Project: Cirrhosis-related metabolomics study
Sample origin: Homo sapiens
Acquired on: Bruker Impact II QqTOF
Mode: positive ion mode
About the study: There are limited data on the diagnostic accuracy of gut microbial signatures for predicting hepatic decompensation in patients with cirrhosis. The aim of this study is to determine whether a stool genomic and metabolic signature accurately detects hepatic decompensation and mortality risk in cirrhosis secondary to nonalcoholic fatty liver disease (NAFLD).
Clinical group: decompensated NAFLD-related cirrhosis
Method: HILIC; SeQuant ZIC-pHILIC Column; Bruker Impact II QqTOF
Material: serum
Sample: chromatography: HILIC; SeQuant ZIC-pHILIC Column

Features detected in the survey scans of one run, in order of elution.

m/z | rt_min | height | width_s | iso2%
297.280 | 29.27 | 6.0e2 | 3 | -
294.952 | 29.28 | 1.0e3 | 46 | -
415.215 | 29.31 | 1.1e3 | 6 | -
283.265 | 29.32 | 5.8e2 | 4 | -
195.124 | 29.32 | 4.3e2 | 6 | -
311.200 | 29.34 | 1.3e3 | 8 | -
104.071 | 29.34 | 5.9e2 | 6 | -
331.284 | 29.36 | 4.3e2 | 6 | -
416.218 | 29.38 | 5.5e2 | 9 | -
283.263 | 29.39 | 6.0e2 | 13 | -
79.075 | 29.39 | 1.0e3 | 14 | -
90.055 | 29.39 | 8.6e2 | 52 | -
115.112 | 29.39 | 8.0e2 | 12 | -
151.097 | 29.39 | 5.8e2 | 9 | -
585.270 | 29.41 | 5.0e2 | 7 | -
122.097 | 29.46 | 6.1e2 | 30 | -
229.199 | 29.48 | 7.9e2 | 10 | -
315.232 | 29.51 | 1.2e3 | 54 | -
211.170 | 29.52 | 5.7e2 | 16 | -
172.135 | 29.52 | 5.5e2 | 3 | -
311.295 | 29.52 | 5.0e2 | 9 | -
107.967 | 29.53 | 6.2e2 | 14 | -
311.203 | 29.54 | 9.2e2 | 5 | -
149.024 | 29.54 | 6.7e2 | 41 | -
146.082 | 29.54 | 5.0e2 | 8 | -
329.212 | 29.57 | 4.8e2 | 4 | -
84.081 | 29.58 | 4.5e2 | 5 | -
151.097 | 29.59 | 7.9e2 | 12 | -
416.215 | 29.61 | 6.1e2 | 7 | -
107.967 | 29.61 | 5.8e2 | 9 | -
359.317 | 29.64 | 5.2e2 | 7 | -
91.055 | 29.65 | 3.8e2 | 6 | -
84.081 | 29.67 | 6.4e2 | 4 | -
111.056 | 29.67 | 5.5e2 | 12 | -
255.232 | 29.67 | 5.1e2 | 5 | -
332.140 | 29.67 | 4.2e2 | 3 | -
663.456 | 29.68 | 6.9e2 | 50 | -
126.055 | 29.69 | 4.7e2 | 8 | -
664.457 | 29.70 | 4.9e2 | 4 | -
128.071 | 29.70 | 4.2e2 | 10 | -
135.103 | 29.71 | 5.7e2 | 8 | -
331.283 | 29.72 | 4.9e2 | 4 | -
663.460 | 29.79 | 5.5e2 | 7 | -
121.123 | 29.81 | 1.1e3 | 52 | -
420.334 | 29.81 | 4.7e2 | 6 | -
200.165 | 29.84 | 6.3e2 | 4 | -
325.313 | 29.84 | 5.7e2 | 6 | -
137.071 | 29.84 | 4.5e2 | 5 | -
269.248 | 29.86 | 6.1e2 | 9 | -
91.054 | 29.88 | 6.6e2 | 5 | -
130.087 | 29.88 | 3.8e2 | 8 | -
681.486 | 29.89 | 1.1e3 | 66 | -
246.207 | 29.89 | 9.4e2 | 29 | -
211.170 | 29.89 | 5.5e2 | 7 | -
172.134 | 29.92 | 5.9e2 | 9 | -
144.103 | 29.93 | 4.8e2 | 7 | -
255.233 | 29.94 | 4.6e2 | 13 | -
433.238 | 29.97 | 4.1e2 | 7 | -
146.082 | 29.98 | 4.1e2 | 6 | -
332.140 | 29.99 | 4.5e2 | 15 | -
136.063 | 29.99 | 4.0e2 | 6 | -
145.134 | 30.01 | 4.5e2 | 7 | -
130.087 | 30.02 | 5.0e2 | 3 | -
416.217 | 30.03 | 8.2e2 | 18 | -
147.114 | 30.03 | 3.7e2 | 3 | -
272.970 | 30.05 | 2.2e3 | 105 | -
339.345 | 30.07 | 6.9e2 | 18 | -
269.247 | 30.07 | 5.5e2 | 6 | -
102.127 | 30.07 | 4.0e2 | 7 | -
172.134 | 30.08 | 6.1e2 | 9 | -
420.336 | 30.08 | 5.5e2 | 4 | -
107.967 | 30.08 | 4.7e2 | 8 | -
241.215 | 30.10 | 3.7e2 | 4 | -
294.952 | 30.13 | 5.7e2 | 20 | -
128.071 | 30.13 | 7.5e2 | 10 | -
255.232 | 30.13 | 5.7e2 | 6 | -
681.487 | 30.15 | 1.1e3 | 47 | -
450.323 | 30.15 | 8.5e2 | 31 | -
329.210 | 30.15 | 5.6e2 | 10 | -
522.951 | 30.16 | 9.5e2 | 102 | -
163.135 | 30.16 | 7.9e2 | 11 | -
229.199 | 30.16 | 5.3e2 | 22 | -
297.243 | 30.17 | 5.3e2 | 7 | -
628.375 | 30.17 | 5.0e2 | 5 | -
244.191 | 30.19 | 6.1e2 | 6 | -
113.060 | 30.19 | 6.1e2 | 3 | -
211.170 | 30.21 | 6.0e2 | 29 | -
583.258 | 30.21 | 4.9e2 | 6 | -
212.095 | 30.23 | 7.6e2 | 11 | -
145.135 | 30.23 | 5.6e2 | 12 | -
144.103 | 30.23 | 5.3e2 | 13 | -
119.087 | 30.23 | 3.8e2 | 6 | -
522.956 | 30.24 | 7.8e2 | 6 | -
269.248 | 30.24 | 5.7e2 | 20 | -
172.134 | 30.24 | 5.0e2 | 5 | -
329.212 | 30.25 | 7.1e2 | 9 | -
420.332 | 30.26 | 6.0e2 | 9 | -
126.056 | 30.26 | 5.7e2 | 12 | -
311.200 | 30.27 | 6.5e2 | 22 | -
241.004 | 30.28 | 1.5e3 | 181 | -
146.082 | 30.28 | 6.8e2 | 8 | -
163.134 | 30.30 | 5.7e2 | 12 | -
155.107 | 30.30 | 4.0e2 | 5 | -
331.284 | 30.31 | 5.4e2 | 8 | -
191.165 | 30.33 | 2.3e3 | 112 | -
205.086 | 30.36 | 6.2e2 | 24 | -
723.937 | 30.36 | 5.7e2 | 20 | -
583.256 | 30.36 | 5.3e2 | 6 | -
229.200 | 30.37 | 6.2e2 | 9 | -
628.376 | 30.37 | 6.1e2 | 10 | -
301.118 | 30.37 | 5.1e2 | 10 | -
200.165 | 30.37 | 5.1e2 | 25 | -
682.489 | 30.37 | 4.4e2 | 9 | -
325.311 | 30.37 | 4.3e2 | 12 | -
345.207 | 30.38 | 5.2e2 | 9 | -
403.093 | 30.41 | 7.5e2 | 11 | -
115.112 | 30.43 | 1.2e3 | 39 | -
332.142 | 30.43 | 5.6e2 | 26 | -
664.460 | 30.43 | 4.5e2 | 6 | -
340.037 | 30.43 | 5.5e2 | 27 | -
126.057 | 30.45 | 5.7e2 | 9 | -
229.199 | 30.46 | 7.2e2 | 22 | -
117.091 | 30.46 | 4.1e2 | 7 | -
374.153 | 30.49 | 6.1e2 | 16 | -
433.243 | 30.51 | 7.4e2 | 51 | -
315.232 | 30.51 | 7.0e2 | 12 | -
325.310 | 30.51 | 5.3e2 | 11 | -
210.087 | 30.52 | 5.8e2 | 11 | -
450.323 | 30.54 | 8.4e2 | 128 | -
136.063 | 30.54 | 7.1e2 | 20 | -
163.134 | 30.54 | 5.4e2 | 12 | -
331.282 | 30.54 | 5.2e2 | 10 | -
119.088 | 30.54 | 4.6e2 | 15 | -
241.216 | 30.55 | 4.1e2 | 5 | -
123.056 | 30.57 | 5.4e2 | 14 | -
251.989 | 30.58 | 5.4e2 | 15 | -
147.114 | 30.58 | 4.5e2 | 17 | -
664.460 | 30.58 | 4.3e2 | 4 | -
420.331 | 30.59 | 4.9e2 | 8 | -
102.128 | 30.59 | 4.8e2 | 3 | -
297.243 | 30.60 | 5.8e2 | 29 | -
374.151 | 30.61 | 7.0e2 | 10 | -
269.212 | 30.61 | 6.3e2 | 14 | -
255.233 | 30.61 | 6.2e2 | 12 | -
561.311 | 30.61 | 4.2e2 | 13 | -
124.088 | 30.64 | 5.6e2 | 5 | -
628.376 | 30.64 | 4.9e2 | 10 | -
315.134 | 30.66 | 6.4e2 | 12 | -
696.926 | 30.66 | 5.9e2 | 26 | -
205.088 | 30.68 | 6.9e2 | 18 | -
171.103 | 30.68 | 4.7e2 | 10 | -
200.166 | 30.68 | 4.6e2 | 6 | -
583.261 | 30.68 | 4.4e2 | 8 | -
102.128 | 30.72 | 7.5e2 | 6 | -
269.248 | 30.72 | 6.2e2 | 42 | -
144.983 | 30.79 | 6.5e2 | 21 | -
141.115 | 30.79 | 5.6e2 | 25 | -
347.196 | 30.79 | 4.8e2 | 11 | -
117.103 | 30.81 | 8.1e2 | 21 | -
123.056 | 30.81 | 5.8e2 | 27 | -
239.148 | 30.81 | 6.9e2 | 8 | -
124.088 | 30.81 | 6.5e2 | 9 | -
73.065 | 30.81 | 5.3e2 | 8 | -
255.232 | 30.81 | 4.6e2 | 5 | -
297.279 | 30.81 | 8.4e2 | 44 | -
282.101 | 30.81 | 7.2e2 | 18 | -
339.344 | 30.81 | 6.0e2 | 23 | -
109.077 | 30.83 | 8.7e2 | 24 | -
212.093 | 30.83 | 7.5e2 | 7 | -
200.165 | 30.83 | 5.5e2 | 7 | -
113.060 | 30.83 | 4.9e2 | 11 | -
227.202 | 30.83 | 4.4e2 | 14 | -
663.455 | 30.84 | 9.5e2 | 71 | -
251.987 | 30.86 | 6.2e2 | 29 | -
119.087 | 30.86 | 4.6e2 | 6 | -
213.186 | 30.86 | 4.1e2 | 6 | -
681.486 | 30.88 | 1.4e3 | 61 | -
700.301 | 30.88 | 5.9e2 | 40 | -
299.139 | 30.90 | 7.1e2 | 65 | -
374.152 | 30.90 | 6.6e2 | 7 | -
628.378 | 30.90 | 5.7e2 | 8 | -
329.215 | 30.90 | 5.3e2 | 11 | -
150.092 | 30.91 | 1.4e3 | 37 | -
332.140 | 30.91 | 6.6e2 | 10 | -
229.199 | 30.91 | 5.4e2 | 9 | -
382.082 | 30.91 | 4.3e2 | 11 | -
283.263 | 30.93 | 7.8e2 | 88 | -
244.191 | 30.93 | 4.6e2 | 9 | -
403.094 | 30.96 | 1.3e3 | 54 | -
205.087 | 30.96 | 8.4e2 | 44 | -
115.071 | 30.96 | 6.4e2 | 25 | -
664.459 | 30.96 | 5.8e2 | 31 | -
200.166 | 30.97 | 8.2e2 | 31 | -
696.930 | 30.97 | 7.4e2 | 34 | -
133.106 | 30.97 | 5.5e2 | 8 | -
420.331 | 31.00 | 6.0e2 | 13 | -
246.207 | 31.03 | 1.1e3 | 64 | -
761.302 | 31.03 | 5.6e2 | 19 | -
128.083 | 31.03 | 5.6e2 | 11 | -
154.063 | 31.05 | 4.9e2 | 9 | -
